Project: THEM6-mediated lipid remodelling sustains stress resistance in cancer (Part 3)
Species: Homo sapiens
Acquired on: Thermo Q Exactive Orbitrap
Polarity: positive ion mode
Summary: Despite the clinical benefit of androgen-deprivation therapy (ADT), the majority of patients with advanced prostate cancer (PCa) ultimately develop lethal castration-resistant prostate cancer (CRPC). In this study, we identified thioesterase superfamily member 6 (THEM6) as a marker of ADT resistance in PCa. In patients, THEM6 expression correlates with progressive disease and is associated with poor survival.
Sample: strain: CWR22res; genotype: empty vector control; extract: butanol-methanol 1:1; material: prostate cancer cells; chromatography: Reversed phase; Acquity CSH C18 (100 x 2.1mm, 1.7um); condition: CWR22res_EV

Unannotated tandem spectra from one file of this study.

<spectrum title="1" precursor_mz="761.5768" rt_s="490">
<mass>91.0574 104.0399 184.0726 185.0760 186.0776 274.2390 299.0604 355.0674 356.0688 371.1005 376.0890 761.5739</mass>
<relInt>47 47 1000 343 253 47 96 133 111 60 55 149</relInt>
</spectrum>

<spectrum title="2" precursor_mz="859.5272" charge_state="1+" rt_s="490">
<mass>184.0725 202.9372 204.1733 215.2674 283.0175 577.5138</mass>
<relInt>377 255 227 260 1000 392</relInt>
</spectrum>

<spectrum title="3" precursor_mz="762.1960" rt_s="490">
<mass>129.0718 158.9931 175.0838 184.0726 185.0762 186.0767 187.9269 223.0620 236.8839 271.3291 299.0605 355.0674 356.0681 357.0659 371.1001 373.0963 484.1324 577.5175 695.7177</mass>
<relInt>77 86 88 390 142 176 76 187 81 79 212 285 181 327 131 149 101 1000 97</relInt>
</spectrum>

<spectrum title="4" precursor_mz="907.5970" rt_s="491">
<mass>99.9656 166.8417 212.9370 341.3047 342.3076 628.5363 629.5423 630.5413 655.8334 657.0554 657.1713</mass>
<relInt>140 132 119 227 218 251 283 1000 153 144 162</relInt>
</spectrum>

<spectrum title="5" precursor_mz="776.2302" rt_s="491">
<mass>66.0543 73.0466 151.9003 167.0554 184.0727 221.2685 225.0426 237.8616 239.0945 359.0285 429.0885 436.6906 475.0014 563.0699 732.5441</mass>
<relInt>27 32 33 71 1000 35 49 35 137 41 40 38 128 55 88</relInt>
</spectrum>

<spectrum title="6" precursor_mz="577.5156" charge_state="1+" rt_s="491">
<mass>237.0840 284.7629 374.3235 418.1176 437.1223 453.1984 476.1879</mass>
<relInt>892 920 743 766 798 828 1000</relInt>
</spectrum>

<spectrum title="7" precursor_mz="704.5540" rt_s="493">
<mass>184.0727 185.0766 577.0074 704.5514</mass>
<relInt>1000 67 22 63</relInt>
</spectrum>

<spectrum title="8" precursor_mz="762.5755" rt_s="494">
<mass>81.0695 95.0852 184.0728 185.0762 186.0779 237.2201 577.5171</mass>
<relInt>23 29 58 29 24 22 1000</relInt>
</spectrum>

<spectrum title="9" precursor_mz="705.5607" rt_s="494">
<mass>184.0727</mass>
<relInt>1000</relInt>
</spectrum>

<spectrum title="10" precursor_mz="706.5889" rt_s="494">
<mass>184.0727 185.0763</mass>
<relInt>1000 86</relInt>
</spectrum>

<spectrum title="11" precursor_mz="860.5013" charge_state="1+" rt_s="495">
<mass>66.9538 76.8859 577.5159 582.5245 678.9803</mass>
<relInt>77 101 1000 112 136</relInt>
</spectrum>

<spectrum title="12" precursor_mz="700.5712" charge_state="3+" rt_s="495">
<mass>200.5635 201.1957 205.4610 231.5962 264.2676 280.7664 281.6882 282.2785 355.0682 363.6567 411.1014 502.4974 520.5081 631.5398 682.5594 1213.5760</mass>
<relInt>43 40 46 51 1000 45 43 72 137 53 51 320 918 66 966 68</relInt>
</spectrum>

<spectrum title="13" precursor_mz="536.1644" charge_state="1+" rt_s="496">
<mass>73.0467 149.0444 167.0546 223.0629 239.0941 262.2517 280.2614 281.0491 297.0836 299.0604 344.9752 359.0288 415.0343 500.4805 503.1056 518.4918 519.1379</mass>
<relInt>28 94 163 50 59 246 34 162 24 1000 67 109 277 31 161 59 36</relInt>
</spectrum>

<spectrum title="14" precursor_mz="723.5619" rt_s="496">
<mass>60.9716 90.0268 121.1005 129.0540 131.0842 175.2244 184.0727 185.0761 186.0771 217.8725 218.1904 308.2081 359.2550 360.2600 361.8207 556.5380 719.8610 723.5524</mass>
<relInt>70 68 106 116 133 88 1000 318 357 96 94 84 270 402 97 104 90 268</relInt>
</spectrum>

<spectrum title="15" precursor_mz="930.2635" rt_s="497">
<mass>92.0512 112.9111 225.0610 301.0585 305.1058 356.0699 357.0651 358.0700 359.0647 373.0988 431.0820 432.0836 449.7689 653.5474</mass>
<relInt>52 48 61 96 51 73 170 91 121 98 110 71 61 1000</relInt>
</spectrum>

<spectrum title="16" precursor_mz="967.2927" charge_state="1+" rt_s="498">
<mass>99.1269 123.1497 149.9898 208.9307 919.9028</mass>
<relInt>887 880 916 776 1000</relInt>
</spectrum>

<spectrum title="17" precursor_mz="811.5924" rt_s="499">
<mass>184.0727 185.0768 186.0773 207.9978</mass>
<relInt>1000 354 238 110</relInt>
</spectrum>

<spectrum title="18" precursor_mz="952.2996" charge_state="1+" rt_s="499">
<mass>104.9817 212.7841 269.2786 282.0634 305.1926 317.9516 727.7256 877.5775</mass>
<relInt>746 669 854 1000 782 782 882 847</relInt>
</spectrum>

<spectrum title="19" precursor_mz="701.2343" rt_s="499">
<mass>223.0628 252.2661 264.2678 265.2707 282.2792 283.2803 285.0094 299.0599 300.0604 355.0692 356.0694 360.0271 371.0992 372.1012 398.4835 430.0890 460.1234 462.4797 503.5030 520.5049 521.5114 683.5586</mass>
<relInt>66 59 1000 898 66 56 74 118 91 367 333 126 116 161 54 71 45 49 221 54 462 341</relInt>
</spectrum>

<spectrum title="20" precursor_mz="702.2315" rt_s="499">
<mass>73.0465 91.0571 100.9378 181.1496 223.0620 239.0931 264.2676 265.2712 266.2722 299.0584 355.0692 356.0670 357.0664 359.0271 373.0986 431.0829 522.5096</mass>
<relInt>278 312 248 234 279 250 613 796 310 285 533 524 1000 375 535 281 471</relInt>
</spectrum>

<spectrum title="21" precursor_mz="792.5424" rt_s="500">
<mass>167.9303 183.1901 184.0727 185.0762 186.0778 214.1814 240.8898 651.5246 773.7415</mass>
<relInt>23 25 1000 162 45 27 25 152 29</relInt>
</spectrum>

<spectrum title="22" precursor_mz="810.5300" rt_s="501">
<mass>184.0728 185.0766 186.0771 207.9971 212.1409 245.9942 581.9671 653.4346 689.2339 691.6793</mass>
<relInt>1000 219 82 127 24 25 27 34 29 33</relInt>
</spectrum>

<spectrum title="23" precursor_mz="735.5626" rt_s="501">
<mass>75.0669 86.0453 88.8602 111.0411 184.0728 185.0764 186.0770 539.3339 735.5586</mass>
<relInt>70 76 68 73 1000 317 383 98 152</relInt>
</spectrum>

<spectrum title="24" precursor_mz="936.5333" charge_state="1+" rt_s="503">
<mass>70.4567 77.6841 83.6975 85.0655 91.2914 111.2319 273.6669 333.3304 653.5493</mass>
<relInt>112 105 116 127 126 141 130 151 1000</relInt>
</spectrum>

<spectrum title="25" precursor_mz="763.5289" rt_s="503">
<mass>97.9228 115.0952 184.0723 185.0756 280.2278 524.9482 577.5178 578.5210 624.2993</mass>
<relInt>55 54 357 115 61 66 120 1000 68</relInt>
</spectrum>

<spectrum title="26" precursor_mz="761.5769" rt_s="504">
<mass>83.1046 184.0727 185.0764 186.0767 202.1982 207.0053 330.1377 377.0960 539.4940 546.1520 565.5479 761.5716</mass>
<relInt>26 1000 370 291 29 33 33 36 32 33 33 111</relInt>
</spectrum>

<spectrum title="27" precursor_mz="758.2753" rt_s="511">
<mass>184.0727</mass>
<relInt>1000</relInt>
</spectrum>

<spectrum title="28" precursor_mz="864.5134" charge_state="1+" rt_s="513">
<mass>145.0590 175.9239 358.4117 384.2000 518.4622 519.7184 625.5160</mass>
<relInt>158 201 195 179 163 218 1000</relInt>
</spectrum>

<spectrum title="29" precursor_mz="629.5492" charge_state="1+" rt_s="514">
<mass>98.1088 245.2363 469.1161</mass>
<relInt>706 1000 887</relInt>
</spectrum>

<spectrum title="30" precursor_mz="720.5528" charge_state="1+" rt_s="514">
<mass>184.0727 720.5493</mass>
<relInt>1000 76</relInt>
</spectrum>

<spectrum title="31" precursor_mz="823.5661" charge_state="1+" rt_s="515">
<mass>71.0855 136.8974 151.9676 184.0728 194.0125 563.5345 662.6109 723.9484</mass>
<relInt>429 168 138 1000 148 515 186 175</relInt>
</spectrum>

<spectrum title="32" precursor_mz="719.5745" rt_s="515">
<mass>184.0726 185.0760 186.0773 248.9070 446.8913 492.4537 546.2242 719.5726</mass>
<relInt>1000 239 69 36 40 39 41 56</relInt>
</spectrum>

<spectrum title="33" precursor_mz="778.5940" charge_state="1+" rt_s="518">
<mass>184.0727 778.5920</mass>
<relInt>1000 96</relInt>
</spectrum>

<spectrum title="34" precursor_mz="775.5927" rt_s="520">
<mass>81.0344 81.0695 93.0697 115.9016 148.0336 184.0728 185.0766 186.0772 250.1370 385.2730 386.2753 390.2711 391.2787 592.6253 627.1052 775.5887</mass>
<relInt>33 45 39 38 45 1000 395 225 40 317 430 86 61 46 50 110</relInt>
</spectrum>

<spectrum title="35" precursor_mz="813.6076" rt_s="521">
<mass>67.0191 83.0483 95.9803 184.0726 185.0760 186.0766</mass>
<relInt>74 74 79 1000 157 108</relInt>
</spectrum>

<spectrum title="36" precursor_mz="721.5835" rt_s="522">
<mass>56.0230 74.0016 89.9525 184.0728 185.0764 186.0773 285.2419 286.2451 313.2734 314.2755 523.4722 524.4753 664.3193 721.5826</mass>
<relInt>31 29 33 1000 221 147 119 98 172 125 49 206 38 68</relInt>
</spectrum>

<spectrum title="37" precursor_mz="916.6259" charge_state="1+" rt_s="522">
<mass>71.0857 88.0184 89.9492 99.9429 639.5690 662.7124 785.7598</mass>
<relInt>358 198 167 171 1000 211 236</relInt>
</spectrum>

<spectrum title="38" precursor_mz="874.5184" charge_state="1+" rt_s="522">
<mass>183.8103 211.0176 408.6620 500.9679 591.5341 769.0749</mass>
<relInt>109 111 123 126 1000 124</relInt>
</spectrum>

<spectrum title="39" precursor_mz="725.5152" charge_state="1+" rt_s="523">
<mass>64.0554 70.0434 122.9308 145.1191 218.0154 248.8814 259.2838 266.0060 324.4034 361.2712 725.5159</mass>
<relInt>128 103 161 136 136 131 134 140 140 186 1000</relInt>
</spectrum>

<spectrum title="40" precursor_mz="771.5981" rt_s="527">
<mass>93.1112 179.8664 184.0726 185.0756 186.0771 358.1164 365.1220</mass>
<relInt>61 80 1000 369 205 74 73</relInt>
</spectrum>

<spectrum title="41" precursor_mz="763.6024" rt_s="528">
<mass>63.9136 68.0600 71.9955 104.8964 184.0727 185.0775 228.1041 383.8154 395.0960 763.5981</mass>
<relInt>72 72 80 73 1000 114 85 93 78 197</relInt>
</spectrum>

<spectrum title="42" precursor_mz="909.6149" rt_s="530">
<mass>117.0126 117.9666 250.2401 342.3093 343.3087 356.8607 630.5477 631.5526 632.5573</mass>
<relInt>142 148 194 256 186 167 441 316 1000</relInt>
</spectrum>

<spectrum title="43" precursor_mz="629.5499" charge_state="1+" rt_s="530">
<mass>61.8963 341.3055 378.8781 629.5513</mass>
<relInt>484 1000 670 863</relInt>
</spectrum>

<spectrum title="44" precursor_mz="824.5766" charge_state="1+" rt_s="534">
<mass>59.0631 71.0856 114.0072 127.9882 184.0724 378.4501 494.4237 639.5635 681.0761 772.6688</mass>
<relInt>281 412 308 271 482 319 363 1000 311 396</relInt>
</spectrum>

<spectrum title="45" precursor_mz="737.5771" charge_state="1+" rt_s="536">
<mass>184.0728 185.0763 186.0773 187.0807 737.5758</mass>
<relInt>1000 363 294 34 125</relInt>
</spectrum>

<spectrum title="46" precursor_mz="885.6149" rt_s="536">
<mass>74.0225 163.0952 188.0148 232.8112 323.0611 606.5504 607.5576 608.5578 799.9612</mass>
<relInt>79 75 73 80 81 322 299 1000 94</relInt>
</spectrum>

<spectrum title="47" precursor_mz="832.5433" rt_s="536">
<mass>101.9215 184.0727 194.0947 341.9800 403.2956 448.2745 598.1973 734.5653</mass>
<relInt>23 1000 21 22 22 23 23 193</relInt>
</spectrum>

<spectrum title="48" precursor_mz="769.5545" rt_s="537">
<mass>151.0758 184.0728 185.0766 325.9790 346.0154 574.4879 628.5358</mass>
<relInt>33 1000 132 37 39 38 484</relInt>
</spectrum>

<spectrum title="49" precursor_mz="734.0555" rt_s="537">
<mass>184.0728</mass>
<relInt>1000</relInt>
</spectrum>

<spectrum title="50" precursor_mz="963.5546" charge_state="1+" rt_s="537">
<mass>87.1951 90.0204 91.2941 110.5600 140.4099 274.9291 605.5492</mass>
<relInt>104 99 138 104 136 125 1000</relInt>
</spectrum>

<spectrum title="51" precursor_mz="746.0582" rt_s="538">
<mass>86.0961 146.9809 184.0727 185.0762 313.2706 697.4751 734.5628</mass>
<relInt>28 53 1000 99 27 26 25</relInt>
</spectrum>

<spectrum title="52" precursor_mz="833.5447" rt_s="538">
<mass>95.8894 128.1600 184.0726 185.0764 275.1037 335.1620 584.7190 735.5707</mass>
<relInt>45 48 1000 144 50 52 56 241</relInt>
</spectrum>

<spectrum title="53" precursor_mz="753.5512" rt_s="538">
<mass>126.8859 197.0558 317.9933 337.3826 388.2891 483.4552 495.1833 570.5172 694.5120</mass>
<relInt>270 338 359 328 292 342 334 1000 634</relInt>
</spectrum>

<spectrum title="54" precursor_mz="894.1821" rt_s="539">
<mass>73.0467 167.0548 203.8822 247.7746 355.0668 582.9014 617.5424 829.4056</mass>
<relInt>278 398 227 252 293 258 1000 260</relInt>
</spectrum>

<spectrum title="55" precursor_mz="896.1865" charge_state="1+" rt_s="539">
<mass>84.0020 89.0751 149.0446 154.0808 221.0456 240.0341 586.3888 824.4181</mass>
<relInt>725 729 901 826 826 1000 917 936</relInt>
</spectrum>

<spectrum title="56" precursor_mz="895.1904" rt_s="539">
<mass>65.0938 73.0467 121.8745 157.2028 160.0152 167.0542 235.1731 405.9359 501.1698 555.3186</mass>
<relInt>635 820 652 773 647 977 1000 856 794 781</relInt>
</spectrum>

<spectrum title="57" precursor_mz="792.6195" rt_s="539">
<mass>146.0940 184.0727 184.8325 197.9030 263.8369 398.0405 418.1191 454.0173 513.0526 734.5606 743.4889</mass>
<relInt>20 1000 21 21 24 20 24 22 23 57 24</relInt>
</spectrum>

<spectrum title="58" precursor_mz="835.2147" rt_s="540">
<mass>59.0499 73.9430 184.0728 185.0768 355.0686 356.0682 372.1000 398.7113 435.0756 492.9391 502.9124 504.9945 548.0215 723.0205</mass>
<relInt>35 34 1000 84 122 109 51 39 47 45 45 41 45 44</relInt>
</spectrum>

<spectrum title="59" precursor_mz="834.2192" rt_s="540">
<mass>113.0466 184.0727 223.0630 299.0603 355.0671 371.0959 419.1066 429.0834 534.3240 612.6481</mass>
<relInt>20 1000 54 36 203 54 24 27 25 25</relInt>
</spectrum>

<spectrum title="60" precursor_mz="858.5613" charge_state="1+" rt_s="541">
<mass>184.0727 525.1529 579.8692 760.5809</mass>
<relInt>1000 22 22 166</relInt>
</spectrum>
